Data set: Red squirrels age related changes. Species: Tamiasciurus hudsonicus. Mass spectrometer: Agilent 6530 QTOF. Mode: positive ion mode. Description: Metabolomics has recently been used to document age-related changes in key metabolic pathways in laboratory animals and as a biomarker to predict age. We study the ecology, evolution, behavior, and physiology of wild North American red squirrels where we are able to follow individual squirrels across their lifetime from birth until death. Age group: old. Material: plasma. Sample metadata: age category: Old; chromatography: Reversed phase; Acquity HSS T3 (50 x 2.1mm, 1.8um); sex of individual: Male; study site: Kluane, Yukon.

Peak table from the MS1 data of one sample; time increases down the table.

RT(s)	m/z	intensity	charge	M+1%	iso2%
1583	758.781	5.2e3	-	-	-
1583	923.023	4.1e3	-	-	-
1583	849.937	3.8e3	-	-	-
1583	883.975	3.3e3	-	-	-
1583	689.754	3.0e3	-	-	-
1583	145.955	1.7e4	-	-	-
1583	927.745	7.2e3	-	-	-
1583	905.755	6.7e3	-	-	-
1583	897.715	5.4e3	-	-	-
1583	176.953	5.4e3	-	-	-
1583	853.721	4.1e3	-	-	-
1583	923.753	4.0e3	-	-	-
1583	900.745	3.6e3	-	-	-
1583	689.570	3.3e3	-	-	-
1583	110.008	3.2e3	-	-	-
1583	784.589	3.2e3	-	-	-
1583	759.578	3.0e3	-	-	-
1583	74.097	3.0e3	-	-	-
1583	910.745	3.0e3	-	-	-
1584	186.998	1.5e4	-	-	-
1584	903.006	8.8e3	1	68	-
1584	928.014	7.6e3	1	75	-
1584	837.926	7.3e3	1	57	27
1584	173.974	7.3e3	-	-	-
1584	906.020	6.7e3	1	63	-
1584	159.992	6.5e3	-	-	-
1584	899.976	5.6e3	-	-	-
1584	882.007	5.3e3	-	-	-
1584	900.998	3.9e3	-	-	-
1584	898.993	3.7e3	-	-	-
1584	851.946	3.4e3	-	-	-
1584	784.802	3.4e3	-	-	-
1584	756.798	3.2e3	-	-	-
1584	627.697	2.8e3	-	-	-
1584	99.965	1.5e4	-	-	-
1584	901.990	1.2e4	-	-	-
1584	877.979	1.1e4	1	58	-
1584	167.022	6.2e3	-	-	-
1584	890.951	4.6e3	-	-	-
1584	909.812	4.2e3	1	64	-
1584	930.025	4.0e3	-	-	-
1584	133.934	3.9e3	-	-	-
1584	853.965	3.8e3	-	-	-
1584	917.996	3.5e3	-	-	-
1585	140.995	1.4e4	-	-	-
1585	696.578	1.3e4	-	-	-
1585	938.752	9.8e3	-	-	-
1585	890.692	4.7e3	-	-	-
1585	906.760	4.5e3	-	-	-
1585	627.535	3.1e3	-	-	-
1585	305.020	2.9e3	-	-	-
1585	182.970	6.3e3	-	-	-
1585	169.984	6.3e3	-	-	-
1585	142.990	5.2e3	-	-	-
1585	914.774	3.3e3	-	-	-
1585	891.708	3.2e3	-	-	-
1585	135.928	3.1e3	-	-	-
1585	603.536	3.0e3	-	-	-
1586	879.985	4.1e3	-	-	-
1586	908.759	1.3e4	-	-	-
1586	909.750	7.1e3	-	-	-
1586	167.011	6.5e3	-	-	-
1586	903.751	5.8e3	1	51	-
1586	928.753	5.2e3	1	71	-
1586	909.548	4.6e3	-	-	-
1587	732.788	1.2e4	-	-	-
1587	605.473	3.6e3	-	-	-
1588	910.552	3.0e3	-	-	-
1588	840.651	9.8e3	-	-	-
1589	605.315	6.0e3	1	38	12
1589	824.655	5.8e3	1	69	-
1589	406.796	4.6e3	2	51	-
1589	910.566	3.0e3	1	65	-
1589	862.631	7.8e3	1	61	40
1589	182.973	5.6e3	-	-	-
1589	808.591	5.4e3	-	-	-
1589	867.619	3.8e3	-	-	-
1590	413.311	1.3e4	2	51	-
1590	755.575	7.3e3	-	-	-
1590	790.668	3.7e3	-	-	-
1590	846.641	3.7e3	1	83	34
1590	185.988	3.3e3	-	-	-
1591	754.575	1.5e4	1	46	-
1591	882.594	6.3e3	-	-	-
1591	591.499	4.8e3	1	42	-
1592	141.959	1.3e4	-	-	-
1592	173.962	7.4e3	-	-	-
1592	385.774	4.4e3	2	59	-
1592	891.699	2.8e3	-	-	-
1592	186.981	1.5e4	-	-	-
1592	782.594	6.2e3	1	53	-
1592	804.595	3.0e3	1	63	-
1593	99.969	1.5e4	-	-	-
1593	889.690	6.7e3	-	-	-
1593	931.735	5.1e3	-	-	-
1593	883.694	4.1e3	-	-	-
1593	917.725	4.0e3	-	-	-
1593	143.030	3.6e3	-	-	-
1593	910.749	2.9e3	-	-	-
1594	155.003	3.9e3	-	-	-
